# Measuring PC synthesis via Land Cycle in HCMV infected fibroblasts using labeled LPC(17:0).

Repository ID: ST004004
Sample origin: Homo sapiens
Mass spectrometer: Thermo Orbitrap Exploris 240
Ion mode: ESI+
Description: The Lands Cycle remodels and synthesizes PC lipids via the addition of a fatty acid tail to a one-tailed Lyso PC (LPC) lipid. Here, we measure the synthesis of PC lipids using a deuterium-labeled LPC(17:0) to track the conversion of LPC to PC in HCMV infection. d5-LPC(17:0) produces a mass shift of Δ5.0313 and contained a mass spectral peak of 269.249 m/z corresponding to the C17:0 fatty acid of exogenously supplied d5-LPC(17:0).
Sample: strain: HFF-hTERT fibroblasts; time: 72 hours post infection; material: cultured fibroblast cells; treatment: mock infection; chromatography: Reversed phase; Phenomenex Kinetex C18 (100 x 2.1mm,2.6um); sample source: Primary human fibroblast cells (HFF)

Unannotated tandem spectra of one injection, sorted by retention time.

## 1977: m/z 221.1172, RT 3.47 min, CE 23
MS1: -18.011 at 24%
221.1172 (100), 90.9767 (19), 179.0149 (5), 165.0550 (5)

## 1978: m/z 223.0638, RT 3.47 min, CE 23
223.0637 (100), 51.9633 (7), 83.9476 (6), 72.9513 (6), 128.1243 (6), 60.9724 (6)

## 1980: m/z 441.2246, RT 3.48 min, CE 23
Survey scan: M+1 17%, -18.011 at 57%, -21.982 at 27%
441.2247 (100), 381.3467 (5), 256.8980 (5), 370.4144 (5), 131.0535 (5), 93.0576 (4), 364.4211 (4), 356.8918 (4), 124.0531 (4)

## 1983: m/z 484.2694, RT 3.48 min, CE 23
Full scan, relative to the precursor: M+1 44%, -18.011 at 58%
484.2739 (100), 90.0466 (44), 197.8347 (40), 107.9694 (37)

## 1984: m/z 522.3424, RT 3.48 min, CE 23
479.2149 (100), 164.0089 (64), 387.4367 (43)

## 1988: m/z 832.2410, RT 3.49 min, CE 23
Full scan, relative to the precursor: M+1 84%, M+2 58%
355.0684 (100), 299.0615 (50), 356.0715 (47), 221.0845 (31), 430.0926 (20), 465.1862 (19), 308.6702 (19), 222.0885 (17), 281.0510 (16), 272.2852 (16), 323.2570 (15), 162.1083 (15)

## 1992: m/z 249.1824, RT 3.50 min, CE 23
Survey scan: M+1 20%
249.1828 (100), 192.9236 (2), 70.9239 (2), 72.9086 (2)

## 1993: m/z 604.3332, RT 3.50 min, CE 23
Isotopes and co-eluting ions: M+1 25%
437.3821 (100), 89.0542 (98), 396.3451 (91), 134.1301 (89), 263.0676 (86), 153.8245 (84), 551.8362 (83)

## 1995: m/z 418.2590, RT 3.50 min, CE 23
202.0657 (100), 350.8971 (62), 308.3593 (55), 316.8543 (51), 368.7188 (51), 332.7356 (49)

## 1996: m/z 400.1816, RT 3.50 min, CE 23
400.1814 (100), 300.1654 (19), 388.9191 (13), 345.8459 (13), 52.0566 (13), 345.7765 (13), 317.8645 (12), 150.9881 (11), 202.2536 (11), 66.9749 (11), 58.9252 (11)

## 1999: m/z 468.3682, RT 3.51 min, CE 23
184.0732 (100), 104.1070 (50), 450.2984 (18), 468.3683 (11), 263.2373 (7), 280.2627 (7), 219.0762 (5), 72.9147 (4), 282.0351 (4), 177.8794 (4), 65.0114 (4), 80.9351 (4), 70.0927 (3)

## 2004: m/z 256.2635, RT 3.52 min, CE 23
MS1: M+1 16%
256.2634 (100), 256.0687 (1)

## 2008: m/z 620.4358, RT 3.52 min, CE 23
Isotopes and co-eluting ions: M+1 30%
184.0735 (100), 603.4108 (65), 277.2166 (47), 620.4412 (46), 145.1224 (26), 426.9463 (24), 177.1124 (24), 369.3430 (23), 95.0283 (23), 247.8396 (22)

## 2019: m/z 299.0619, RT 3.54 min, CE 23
131.1286 (100), 199.0721 (97)

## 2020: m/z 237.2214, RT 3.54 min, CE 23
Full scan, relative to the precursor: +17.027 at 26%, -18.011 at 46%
237.2202 (100), 219.1374 (17), 56.9797 (16), 134.1649 (16), 68.0573 (15)

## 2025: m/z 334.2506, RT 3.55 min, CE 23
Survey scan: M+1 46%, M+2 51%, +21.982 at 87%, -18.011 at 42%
202.0656 (100), 148.8087 (55), 240.9505 (49), 70.9982 (48), 53.9701 (48)

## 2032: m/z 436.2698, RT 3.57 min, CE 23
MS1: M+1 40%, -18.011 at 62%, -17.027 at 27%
203.0852 (100), 301.6916 (26), 88.9785 (25), 394.7926 (22), 110.9580 (20), 370.8485 (20), 219.8205 (20), 117.9868 (20)

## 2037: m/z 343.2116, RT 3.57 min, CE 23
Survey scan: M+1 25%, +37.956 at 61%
328.2116 (100), 194.8282 (96), 109.9633 (93), 91.0886 (92)

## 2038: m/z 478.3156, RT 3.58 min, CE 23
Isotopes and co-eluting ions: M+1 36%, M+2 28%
478.3201 (100), 81.9823 (11), 90.8878 (10)

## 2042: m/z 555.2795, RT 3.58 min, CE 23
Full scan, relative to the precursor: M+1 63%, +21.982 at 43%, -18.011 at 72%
79.9786 (100), 313.2744 (94), 452.4481 (93), 113.0000 (81), 398.2268 (78), 99.8777 (77), 62.0318 (77), 75.9453 (77)

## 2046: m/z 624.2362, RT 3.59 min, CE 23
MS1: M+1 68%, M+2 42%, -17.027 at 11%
202.0657 (100), 123.1341 (80), 121.1495 (76), 132.0919 (68), 82.9450 (61)

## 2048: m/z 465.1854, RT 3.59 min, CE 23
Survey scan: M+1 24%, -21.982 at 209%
439.2061 (100), 465.1863 (50), 421.1955 (35), 301.9001 (13), 329.2374 (12), 112.9621 (12)

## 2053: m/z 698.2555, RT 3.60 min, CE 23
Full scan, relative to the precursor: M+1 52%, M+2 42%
295.1031 (100), 221.0837 (72), 369.1221 (67), 239.0951 (66), 82.9449 (38), 501.9026 (36), 263.2367 (36), 448.0630 (35), 413.7746 (34)

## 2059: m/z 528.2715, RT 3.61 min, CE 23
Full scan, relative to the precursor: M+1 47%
387.2519 (100), 93.1275 (87), 423.9050 (77), 323.3627 (74), 206.2048 (73), 132.0472 (65)

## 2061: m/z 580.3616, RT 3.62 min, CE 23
184.0731 (100), 580.3625 (64), 450.8443 (14), 218.8274 (12), 88.9691 (11), 157.8176 (11), 322.9189 (11)

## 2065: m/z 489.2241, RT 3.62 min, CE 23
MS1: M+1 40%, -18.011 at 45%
489.2248 (100), 418.9934 (11), 472.3369 (9), 277.7516 (9), 252.8112 (8), 228.2353 (7), 162.9333 (7), 78.0943 (7)

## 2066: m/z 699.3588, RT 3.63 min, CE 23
221.0841 (100), 295.1026 (97), 367.1596 (69), 278.9134 (66), 432.1564 (63), 575.6375 (60)

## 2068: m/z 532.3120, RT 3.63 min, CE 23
515.3583 (100), 403.2323 (97), 84.1182 (59), 311.2710 (52), 90.1184 (50), 194.1912 (48)

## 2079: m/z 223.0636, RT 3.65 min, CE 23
223.0635 (100), 217.2505 (10), 148.0555 (8), 204.9846 (8), 210.1518 (7)

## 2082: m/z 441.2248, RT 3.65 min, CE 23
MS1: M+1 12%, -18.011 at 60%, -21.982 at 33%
441.2247 (100), 74.9892 (4), 77.8783 (4), 429.6922 (4), 71.9491 (4)

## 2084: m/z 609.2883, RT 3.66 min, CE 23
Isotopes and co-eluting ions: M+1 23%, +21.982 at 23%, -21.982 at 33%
609.2881 (100), 355.0695 (36), 577.2626 (7), 97.9187 (5), 593.7311 (5), 453.3710 (5), 151.1780 (4), 293.8762 (4), 201.8807 (4)

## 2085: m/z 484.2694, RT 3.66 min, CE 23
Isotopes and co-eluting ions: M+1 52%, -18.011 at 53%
484.2751 (100), 283.0032 (81), 109.8649 (80), 310.7563 (79), 64.0208 (75), 55.8946 (72), 127.0359 (71)

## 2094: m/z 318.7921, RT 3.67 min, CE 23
306.6834 (100), 129.8828 (90)

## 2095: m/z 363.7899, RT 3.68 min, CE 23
78.4126 (100), 58.2246 (99), 103.5913 (92), 257.3326 (86), 73.2797 (85), 84.4020 (82), 82.4250 (82), 128.2504 (81), 73.9660 (80)

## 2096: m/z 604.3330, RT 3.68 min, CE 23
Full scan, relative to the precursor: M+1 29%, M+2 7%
209.0525 (100), 91.9184 (98), 406.9742 (96), 242.9341 (90), 542.8494 (82), 439.2210 (73)

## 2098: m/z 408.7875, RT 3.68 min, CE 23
237.9916 (100), 61.9624 (98), 81.0745 (94), 245.7680 (92)

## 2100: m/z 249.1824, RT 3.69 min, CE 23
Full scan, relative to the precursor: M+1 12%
249.1828 (100), 155.0229 (3), 92.0377 (3), 77.9300 (3), 50.9229 (2), 191.0945 (2), 75.0920 (2)

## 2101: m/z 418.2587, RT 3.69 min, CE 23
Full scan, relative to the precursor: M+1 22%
340.2049 (100), 228.8404 (98), 268.8050 (98), 279.1635 (93), 308.1357 (85)

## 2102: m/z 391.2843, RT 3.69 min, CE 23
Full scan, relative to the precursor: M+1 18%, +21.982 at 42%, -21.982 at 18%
167.6936 (100), 231.6579 (97), 94.3014 (96), 53.4786 (95), 57.3772 (94), 130.5264 (92)

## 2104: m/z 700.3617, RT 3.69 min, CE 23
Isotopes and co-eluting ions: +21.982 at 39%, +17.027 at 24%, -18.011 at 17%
528.5861 (100), 271.8324 (96), 76.9354 (94), 136.9356 (92), 307.7178 (82), 90.0515 (76), 104.1250 (75)

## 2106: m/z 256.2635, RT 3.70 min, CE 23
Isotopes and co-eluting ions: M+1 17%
256.2634 (100), 88.0757 (1)

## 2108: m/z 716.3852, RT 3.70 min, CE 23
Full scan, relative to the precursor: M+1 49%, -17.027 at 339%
576.0109 (100), 391.7527 (91), 209.8389 (90), 565.9899 (90), 264.8940 (90), 128.0426 (86)

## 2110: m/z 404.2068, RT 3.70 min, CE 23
71.5987 (100), 279.5829 (99), 56.3842 (88), 56.0744 (88), 201.0690 (87), 58.1556 (80), 102.5529 (80)

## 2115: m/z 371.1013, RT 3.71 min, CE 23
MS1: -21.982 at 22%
355.0696 (100), 119.9555 (38), 166.1244 (37), 245.8684 (37), 347.9091 (36), 219.7522 (34)

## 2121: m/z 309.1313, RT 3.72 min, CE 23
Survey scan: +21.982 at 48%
309.1310 (100), 202.0658 (24), 234.9487 (14), 203.7871 (13), 165.7971 (13)

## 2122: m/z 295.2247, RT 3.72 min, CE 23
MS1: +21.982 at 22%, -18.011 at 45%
295.2249 (100), 217.1018 (19), 107.0861 (17), 276.0651 (16), 167.9153 (13), 122.1023 (13)

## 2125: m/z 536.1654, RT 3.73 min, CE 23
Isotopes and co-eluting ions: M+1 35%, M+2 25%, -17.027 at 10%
299.0619 (100), 415.0378 (55), 503.1086 (54), 202.0657 (44), 281.0518 (39), 93.0500 (28), 424.9383 (27), 60.8924 (25), 116.0791 (23), 81.0589 (23)

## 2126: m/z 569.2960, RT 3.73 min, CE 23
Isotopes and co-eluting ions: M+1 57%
202.0655 (100), 176.8429 (53), 150.1243 (52), 269.1107 (52), 143.0315 (49), 112.9621 (49), 66.8879 (48)

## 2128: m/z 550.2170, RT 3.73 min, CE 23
507.2115 (100), 329.0765 (51), 400.2593 (46), 181.9997 (43), 59.0098 (42), 345.3709 (40), 209.2271 (38)

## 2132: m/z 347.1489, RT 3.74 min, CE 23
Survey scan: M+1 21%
160.0266 (100), 202.6142 (92), 165.8775 (82), 62.7039 (80), 85.1606 (80), 308.4308 (80), 98.1651 (79), 76.2699 (78), 64.7625 (74), 55.8229 (73), 90.6476 (73), 60.9014 (72)

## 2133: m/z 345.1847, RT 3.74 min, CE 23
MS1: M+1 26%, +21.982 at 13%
232.9275 (100), 64.9337 (97), 154.0296 (91), 158.0235 (88), 139.1775 (88), 58.0678 (76)

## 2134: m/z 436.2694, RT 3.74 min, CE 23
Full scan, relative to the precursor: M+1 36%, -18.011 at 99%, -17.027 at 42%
215.0280 (100), 348.6659 (75), 259.2702 (73), 201.1801 (72)

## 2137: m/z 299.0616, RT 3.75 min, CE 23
299.0615 (100), 126.1081 (49), 255.7887 (49), 167.8409 (48), 283.2136 (45), 223.2105 (45), 225.1270 (44)

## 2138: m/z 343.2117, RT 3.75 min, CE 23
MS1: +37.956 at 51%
65.3040 (100), 158.9232 (96), 118.8564 (93), 216.7231 (92)

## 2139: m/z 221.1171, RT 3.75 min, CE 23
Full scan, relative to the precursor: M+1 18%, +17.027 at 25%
221.1171 (100), 90.9767 (12), 202.0658 (10), 82.0241 (6), 215.2405 (4)

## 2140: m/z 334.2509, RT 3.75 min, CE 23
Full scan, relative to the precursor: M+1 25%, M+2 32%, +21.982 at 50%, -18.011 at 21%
327.3920 (100), 68.7521 (88), 170.2643 (85), 58.5254 (83), 247.7106 (80), 82.0895 (79), 86.4713 (78), 85.4494 (76), 148.7176 (76), 131.5747 (74), 56.0678 (74), 63.1533 (72), 264.4337 (72), 69.5355 (69)

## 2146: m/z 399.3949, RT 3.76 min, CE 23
199.0728 (100), 299.1622 (63), 389.7283 (39), 290.0056 (37), 332.0341 (37), 64.9078 (36), 327.8810 (35), 266.9895 (31), 145.0226 (30)

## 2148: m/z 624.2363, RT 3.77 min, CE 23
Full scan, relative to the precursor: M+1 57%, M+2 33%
295.1025 (100), 578.9219 (47), 239.0956 (46), 323.0351 (40), 591.9201 (38), 321.6936 (36), 172.9574 (35)

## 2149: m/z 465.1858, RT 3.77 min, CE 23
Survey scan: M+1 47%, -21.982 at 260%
439.2068 (100), 465.1868 (49), 414.7497 (11), 152.8917 (11), 108.9484 (10), 82.8689 (10), 61.0695 (10), 152.9267 (10), 174.0566 (10)

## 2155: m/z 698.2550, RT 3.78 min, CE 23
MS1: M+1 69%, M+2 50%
369.1228 (100), 239.0947 (59), 295.1035 (57), 225.0432 (53), 375.0974 (41), 179.7856 (41), 221.0852 (40), 73.9349 (39), 175.8708 (37), 398.9650 (37), 628.1309 (36)
